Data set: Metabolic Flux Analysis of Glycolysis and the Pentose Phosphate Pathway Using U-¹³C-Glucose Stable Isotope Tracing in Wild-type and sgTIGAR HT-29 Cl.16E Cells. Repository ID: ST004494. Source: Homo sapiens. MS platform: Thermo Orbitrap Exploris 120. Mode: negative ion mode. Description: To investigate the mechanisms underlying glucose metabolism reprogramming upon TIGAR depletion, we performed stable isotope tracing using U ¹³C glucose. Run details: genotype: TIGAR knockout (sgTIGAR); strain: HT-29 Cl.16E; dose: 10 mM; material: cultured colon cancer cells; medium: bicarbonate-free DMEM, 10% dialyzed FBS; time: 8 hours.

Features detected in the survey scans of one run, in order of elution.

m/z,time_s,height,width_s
133.0142,215,2.9e5,6
70.9461,215,2.6e5,9
72.0455,215,2.3e5,3
134.8837,215,2.1e5,5
151.0627,215,9.0e5,2
271.0394,215,7.6e5,4
132.9002,215,5.6e5,3
180.8595,215,4.9e5,4
158.9391,215,4.9e5,5
76.0315,215,3.2e5,3
209.1547,215,2.8e5,15
312.9083,215,2.3e5,5
166.9837,215,2.2e5,6
291.0468,215,2.2e5,3
270.0430,215,2.1e5,4
216.9649,215,2.0e5,4
104.0353,215,6.9e5,3
182.9300,215,5.2e5,1
86.0522,215,3.3e5,2
318.9798,215,2.4e5,12
324.0302,216,1.1e6,4
288.0536,216,9.2e5,5
195.8108,216,8.1e5,3
174.8609,216,4.2e5,5
283.0298,216,3.4e5,4
179.8601,216,2.5e5,6
319.0065,216,2.5e5,4
324.0235,216,2.0e5,4
275.9353,216,2.0e5,4
96.9696,216,8.5e5,7
112.9225,216,7.4e5,2
180.8595,216,6.4e5,3
153.8686,216,5.0e5,3
285.0778,216,3.1e5,4
130.0510,216,1.8e5,10
197.8078,216,1.4e6,4
168.9893,216,7.9e5,14
144.8697,216,3.5e5,7
306.0766,216,2.8e5,2
519.0959,216,2.7e5,2
114.9196,216,2.4e5,11
290.0496,216,2.2e5,4
299.0303,216,2.1e5,3
357.0665,216,2.0e5,2
116.9177,216,1.9e5,6
194.9058,216,1.4e6,2
132.8864,216,1.4e6,6
483.1193,216,7.4e5,2
447.1622,216,4.8e5,2
131.8900,216,4.5e5,6
178.8588,216,4.4e5,5
300.0968,216,4.3e5,3
182.8616,216,2.8e5,6
227.0222,216,2.7e5,5
176.8594,216,2.5e5,5
182.8566,216,2.2e5,5
298.0997,217,1.2e6,2
96.9221,217,9.8e5,5
367.0271,217,7.9e5,2
164.0717,217,6.1e5,14
295.0897,217,4.2e5,2
158.9088,217,4.2e5,3
191.0197,217,3.4e5,5
482.1236,217,3.1e5,2
193.0264,217,2.7e5,5
366.0307,217,2.4e5,2
195.9058,217,2.3e5,2
229.0934,217,2.2e5,2
158.8467,217,2.1e5,5
339.0560,217,2.0e5,2
288.0467,217,2.0e5,4
166.8366,217,1.8e6,3
168.8320,217,1.2e6,3
210.8423,217,8.5e5,4
152.8837,217,7.1e5,4
84.9512,217,7.0e5,9
150.8866,217,6.5e5,4
247.1041,217,5.6e5,4
253.0929,217,5.4e5,3
255.8222,217,5.3e5,1
169.8315,217,4.5e5,4
212.8394,217,4.3e5,5
219.8454,217,4.2e5,2
257.8192,217,3.8e5,1
180.0666,217,3.6e5,9
284.7749,217,3.2e5,3
286.7720,217,2.4e5,4
170.8294,217,2.1e5,2
202.8032,217,2.1e5,3
208.9346,217,1.8e5,3
203.1312,217,1.8e5,2
141.0169,217,1.8e6,2
270.7980,217,1.5e6,4
114.0561,217,1.1e6,10
164.8378,217,9.9e5,5
283.0808,217,9.8e5,5
272.7951,217,5.4e5,3
348.9328,217,3.5e5,3
346.9316,217,3.1e5,3
518.6064,217,2.9e5,4
345.9329,217,2.7e5,2
344.9318,217,2.0e5,3
266.8039,218,1.2e6,4
132.9002,218,9.1e5,4
159.0411,218,4.5e5,2
234.8023,218,4.0e5,2
442.6768,218,3.8e5,3
504.6295,218,3.8e5,3
114.9207,218,3.7e5,10
444.6738,218,3.6e5,4
576.5651,218,3.6e5,4
198.8091,218,3.4e5,3
500.6353,218,3.4e5,3
326.7596,218,3.4e5,3
328.7566,218,3.3e5,4
578.5623,218,3.3e5,3
236.7994,218,2.9e5,2
342.9339,218,2.9e5,2
221.0588,218,2.8e5,9
111.0200,218,2.7e5,7
516.6092,218,2.6e5,3
221.0467,218,2.6e5,6
812.3939,218,2.5e5,4
230.8013,218,2.5e5,2
234.7986,218,2.4e5,2
138.8901,218,2.4e5,3
228.8036,218,2.3e5,2
324.7626,218,2.2e5,4
193.8156,218,2.2e5,3
231.8028,218,2.2e5,2
506.6265,218,2.1e5,3
233.7998,218,2.0e5,3
232.8018,218,1.9e5,3
84.9907,218,1.9e5,11
233.8030,218,1.8e5,1
118.0421,218,1.8e6,1
153.8686,218,1.3e6,4
151.0627,218,8.8e5,2
156.9122,218,7.4e5,6
208.8452,218,6.9e5,4
170.8333,218,5.5e5,5
134.0472,218,3.8e5,33
120.0488,218,3.7e5,2
203.0674,218,3.3e5,2
520.6035,218,2.9e5,3
558.5940,218,2.9e5,3
154.8807,218,2.7e5,4
446.6708,218,2.7e5,3
810.3971,218,2.3e5,4
814.3908,218,2.2e5,3
384.7182,218,2.1e5,3
458.6507,218,2.0e5,4
126.9050,218,2.0e5,7
462.6450,218,2.0e5,3
636.5208,218,2.0e5,3
199.8050,218,1.9e6,4
155.8656,218,9.7e5,4
116.0717,218,7.3e5,15
502.6324,218,4.3e5,3
560.5910,218,3.9e5,3
562.5882,218,3.2e5,3
172.8301,218,3.2e5,5
168.8362,218,3.1e5,5
460.6478,218,2.8e5,3
172.8425,218,2.6e5,3
574.5681,218,2.6e5,4
808.3995,218,2.4e5,3
100.0315,218,2.4e5,2
174.8396,218,2.1e5,2
157.8627,218,2.1e5,3
330.7537,218,2.0e5,4
828.3675,218,1.9e5,4
253.2173,218,1.9e5,12
634.5235,218,1.9e5,3
129.0557,218,1.8e5,9
98.9491,218,1.8e5,4
154.8687,218,1.8e5,5
130.0874,218,9.7e5,13
564.5853,218,1.9e5,4
580.5593,218,1.9e5,4
119.9470,219,9.4e5,2
116.9286,219,8.8e5,6
191.8584,219,2.2e5,2
796.4197,219,1.9e5,4
152.9366,219,1.9e5,5
177.9031,219,2.3e5,3
167.8344,219,1.4e6,2
283.2643,219,5.0e5,12
116.0628,219,4.0e5,14
186.9247,219,2.3e5,4
144.8664,219,6.4e5,3
191.8586,219,2.8e5,2
143.8685,219,1.9e5,4
123.0484,220,4.6e5,6
190.8593,220,4.2e5,3
146.8635,220,4.0e5,3
189.8614,220,3.6e5,3
295.8199,220,1.9e5,4
255.2330,220,9.4e5,15
285.0015,220,8.8e5,4
281.2486,220,3.8e5,12
259.8162,220,2.7e5,2
192.8563,220,2.6e5,3
203.0230,220,2.1e5,7
216.8804,220,1.9e5,2
293.8229,220,1.8e5,4
94.9251,220,1.8e6,1
255.8221,220,8.4e5,2
257.8192,220,8.3e5,2
219.8454,220,7.3e5,2
221.8424,220,5.4e5,2
112.0517,220,3.9e5,7
261.8923,220,2.0e5,3
263.8894,220,1.8e5,2
119.9470,221,1.7e6,2
202.0263,221,1.9e5,10
309.9411,221,6.4e5,2
121.9441,221,5.3e5,3
311.9382,221,3.9e5,2
146.9660,221,1.5e6,3
82.9541,221,5.3e5,3
116.9725,221,4.8e5,2
119.9470,221,1.6e6,1
105.0378,221,1.1e6,2
167.0657,221,6.9e5,3
88.0404,222,3.0e5,8
158.9391,222,2.1e5,5
91.0310,222,1.9e5,2
89.0430,222,1.3e6,1
154.0623,222,4.5e5,2
118.9695,222,3.6e5,2
280.9786,222,2.0e5,3
116.9725,222,1.0e6,2
565.2290,222,3.0e5,2
305.0231,222,2.9e5,2
223.0200,222,2.6e5,2
84.9512,222,1.8e5,2
223.0570,223,7.1e5,2
217.0030,223,6.2e5,12
436.0717,223,3.9e5,2
221.0585,223,3.4e5,1
221.0459,223,2.9e5,3
143.9915,223,2.2e5,2
117.0378,223,2.0e5,2
108.9020,223,1.9e5,3
377.1458,223,1.4e6,2
179.0561,223,9.7e5,4
114.0561,223,8.5e5,2
222.0466,223,6.7e5,3
248.0719,223,3.9e5,2
372.1221,223,3.7e5,2
221.0600,223,3.3e5,2
367.1054,223,3.1e5,2
377.1387,223,2.6e5,2
253.1446,223,1.9e5,4
201.0255,223,1.4e6,8
149.0551,223,1.0e6,2
112.9856,223,9.4e5,2
394.1019,223,6.5e5,1
75.0088,223,6.0e5,1
184.0729,223,3.8e5,3
119.0350,223,3.7e5,3
83.0251,223,2.9e5,2
407.0957,223,2.7e5,1
72.9931,223,2.6e5,1
581.1888,223,2.5e5,1
410.9032,223,2.3e5,2
221.0466,223,2.3e5,2
439.2281,223,1.9e5,1
654.8633,223,1.8e5,2
455.1629,224,1.0e6,1
389.0853,224,9.8e5,1
100.0306,224,7.3e5,2
154.0623,224,7.0e5,2
76.0396,224,6.0e5,2
333.0776,224,5.3e5,1
286.1038,224,5.1e5,1
316.1214,224,5.0e5,2
91.0311,224,3.7e5,2
275.1079,224,3.1e5,1
161.0455,224,2.7e5,5
361.1350,224,2.2e5,1
87.0088,224,2.2e5,2
313.1043,224,2.1e5,2
316.1146,224,2.1e5,2
234.9758,224,1.8e5,28
74.9998,224,1.8e5,3
90.0188,224,8.1e5,3
269.0794,224,6.4e5,2
71.0139,224,6.1e5,3
113.0244,224,4.7e5,3
371.1597,224,4.5e5,2
158.9889,224,4.2e5,1
85.0295,224,3.2e5,3
255.0900,224,2.4e5,1
73.0206,224,2.2e5,2
77.0155,224,2.1e5,1
278.1179,224,2.1e5,1
167.0657,224,1.9e6,4
136.0518,224,9.6e5,3
87.0273,224,5.5e5,3
132.9464,224,5.0e5,2
183.0606,224,3.9e5,1
101.0244,224,3.5e5,4
131.0445,224,2.6e5,3
103.0222,224,1.8e5,2
114.0561,224,7.3e5,6
85.0043,224,5.2e5,13
102.0463,224,3.2e5,2
117.0379,224,2.8e5,2
172.0009,225,1.9e5,2
312.9266,225,1.7e5,13
320.9971,225,3.0e5,6
418.9741,225,2.8e5,6
156.9860,225,3.0e5,3
201.0255,226,1.2e6,6
152.9959,226,1.3e6,1
128.0353,226,1.7e6,5
159.9653,227,3.6e5,3
250.9728,227,2.2e5,2
544.9038,227,2.1e5,2
662.7665,227,1.9e5,5
152.9959,227,1.4e6,2
112.0517,227,4.0e5,11
156.0060,227,3.2e5,3
139.9756,227,2.6e5,5
626.8268,227,1.8e5,6
355.9194,227,2.3e5,8
1022.8094,227,2.2e5,6
820.7833,228,3.7e5,6
396.9794,228,3.5e5,8
240.9920,228,2.3e5,4
1016.7362,228,2.0e5,3
330.8979,228,7.4e5,6
134.9434,228,7.0e5,6
159.9653,228,3.1e5,3
632.8604,228,2.2e5,5
232.9207,228,1.9e5,5
328.9005,228,1.6e6,6
428.8749,228,6.3e5,6
494.9565,228,3.2e5,7
984.7389,228,3.1e5,5
788.7848,228,2.7e5,8
352.9587,228,2.6e5,5
690.8074,228,2.4e5,5
588.8340,228,1.2e6,8
632.8997,228,8.4e5,9
604.8653,228,6.6e5,6
230.9234,228,4.2e5,5
920.7584,228,1.8e5,4
408.9113,229,8.8e5,8
338.9291,229,3.3e5,6
159.9922,229,3.1e5,4
1041.7845,229,2.4e5,4
822.7817,229,2.2e5,5
818.7855,229,5.2e5,6
918.7603,229,3.4e5,5
203.0822,229,3.0e5,5
827.8592,229,2.6e5,6
332.8958,229,1.8e5,4
310.9344,229,8.7e5,8
622.8315,229,6.8e5,6
944.8036,229,5.5e5,5
142.9752,229,4.4e5,7
886.7619,229,3.7e5,4
392.8800,229,2.4e5,11
784.7880,229,1.8e6,7
728.8790,229,1.5e6,8
882.7649,229,1.4e6,7
748.8489,229,1.2e6,5
980.7415,229,1.0e6,6
203.0866,229,1.0e6,6
552.8944,229,9.8e5,4
71.8755,229,9.3e5,5
356.9411,229,8.9e5,5
720.8086,229,6.5e5,6
722.8059,229,5.7e5,5
82.7619,229,5.2e5,5
606.8628,229,3.8e5,5
82.9839,229,2.4e5,4
93.6484,229,2.3e5,5
732.8758,229,2.0e5,2
335.9296,229,1.9e5,4
453.8965,229,1.8e5,7
650.8716,230,1.5e6,5
426.8774,230,1.2e6,6
454.9176,230,1.2e6,5
846.8262,230,1.0e6,5
688.8089,230,9.1e5,7
1038.7833,230,8.7e5,5
826.8560,230,8.1e5,8
506.8882,230,7.6e5,7
524.8544,230,6.5e5,6
534.9227,230,5.9e5,9
924.8327,230,4.9e5,6
526.8519,230,4.3e5,5
72.0975,230,3.9e5,5
410.9097,230,2.7e5,6
436.9063,230,2.6e5,5
1042.7811,230,2.5e5,4
